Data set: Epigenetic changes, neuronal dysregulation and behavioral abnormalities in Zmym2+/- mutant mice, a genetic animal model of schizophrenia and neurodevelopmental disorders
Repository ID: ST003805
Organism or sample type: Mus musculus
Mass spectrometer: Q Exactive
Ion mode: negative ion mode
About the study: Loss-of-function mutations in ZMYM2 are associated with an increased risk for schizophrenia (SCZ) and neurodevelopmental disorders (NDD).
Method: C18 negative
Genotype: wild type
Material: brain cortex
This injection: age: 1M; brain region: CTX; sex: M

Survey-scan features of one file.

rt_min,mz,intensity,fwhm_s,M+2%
17.48,136.892,1.3e7,7,-
17.48,158.939,4.3e6,12,-
17.48,151.014,3.6e6,8,-
17.49,107.036,2.3e6,1,-
17.51,106.041,2.3e7,1,-
17.51,107.036,2.6e6,1,-
17.51,135.895,3.4e6,1,34
17.54,106.041,9.3e6,1,-
17.55,135.894,3.6e6,3,-
17.55,151.014,2.5e6,3,-
17.60,135.895,2.5e6,1,1
17.62,106.041,1.0e7,1,-
17.66,106.041,6.7e6,1,-
17.66,158.939,3.5e6,5,-
17.66,135.895,2.8e6,2,-
17.68,134.895,1.9e7,35,-
17.68,136.892,6.6e6,8,-
17.68,106.005,4.5e6,7,-
17.71,106.041,7.3e6,1,-
17.76,106.041,1.3e7,1,-
17.78,158.939,2.7e6,8,-
17.81,136.892,6.4e6,23,-
17.81,158.939,2.4e6,12,-
17.88,121.999,7.1e6,4,-
17.88,106.041,1.3e7,1,-
17.92,106.041,5.4e6,1,-
17.94,106.041,6.0e6,1,-
18.01,106.041,1.1e7,2,-
18.03,106.005,5.7e6,24,-
18.03,151.014,4.4e6,21,-
18.03,158.939,3.1e6,12,-
18.04,106.041,1.4e7,2,-
18.10,149.994,1.1e8,5,-
18.14,106.041,6.2e6,1,-
18.18,106.041,1.5e7,2,-
18.19,136.892,4.1e6,4,-
18.19,107.036,2.6e6,1,5
18.20,212.075,5.1e6,7,4
18.28,109.004,2.3e7,26,-
18.28,106.005,5.0e6,9,-
18.28,136.892,4.6e6,2,-
18.28,151.014,4.2e6,43,-
18.28,158.939,2.7e6,5,-
18.31,136.892,3.9e6,7,-
18.32,106.041,8.4e6,1,-
18.36,212.075,5.8e6,2,4
18.37,149.994,8.6e7,9,-
18.38,109.004,1.8e7,25,-
18.43,106.041,5.1e6,1,-
18.48,106.041,3.1e6,1,-
18.49,150.997,4.5e6,4,-
18.54,150.997,4.7e6,8,-
18.58,106.041,1.4e7,1,-
18.63,106.041,9.1e6,1,-
18.67,106.041,1.4e7,1,-
18.71,149.994,9.7e7,16,-
18.71,106.005,4.5e6,21,-
18.71,136.892,3.0e6,5,-
18.71,106.041,1.1e7,3,-
18.73,136.892,2.3e6,1,-
18.80,106.041,4.0e6,2,-
18.84,106.041,1.3e7,2,-
18.88,150.997,4.9e6,11,-
18.88,106.041,8.4e6,2,-
18.94,106.041,7.1e6,1,-
18.97,106.041,7.4e6,1,-
18.99,106.041,7.2e6,1,-
19.04,109.004,1.6e7,13,-
19.04,212.075,6.4e6,6,5
19.08,150.997,4.5e6,4,-
19.11,106.041,1.6e7,1,-
19.12,149.994,9.0e7,20,-
19.12,106.005,4.2e6,25,-
19.15,106.041,1.4e7,1,-
19.21,131.036,3.1e6,1,-
19.22,149.994,6.8e7,2,-
19.24,109.004,1.5e7,4,-
19.24,106.005,4.5e6,7,-
19.24,150.997,5.1e6,8,-
19.25,106.041,2.0e7,1,-
19.25,131.036,2.6e6,1,-
19.32,106.041,9.8e6,1,-
19.32,131.036,2.4e6,1,-
19.42,109.004,1.7e7,10,-
19.42,150.997,5.7e6,3,-
19.44,106.005,5.0e6,10,-
19.44,151.014,3.4e6,7,-
19.45,150.997,4.5e6,5,-
19.56,106.041,7.9e6,1,-
19.58,150.997,4.5e6,6,-
19.61,106.041,1.9e7,1,-
19.61,131.036,2.4e6,1,1
19.65,106.041,7.4e6,1,-
19.66,149.994,7.9e7,10,-
19.66,151.014,2.7e6,14,-
19.73,106.041,9.1e6,1,-
19.75,106.041,7.7e6,1,-
19.79,106.041,8.8e6,2,-
19.80,149.994,8.6e7,9,-
19.84,149.994,9.3e7,3,-
19.84,109.004,1.6e7,9,-
19.84,106.005,4.5e6,19,-
19.85,106.041,2.0e7,2,-
19.94,106.041,1.0e7,2,-
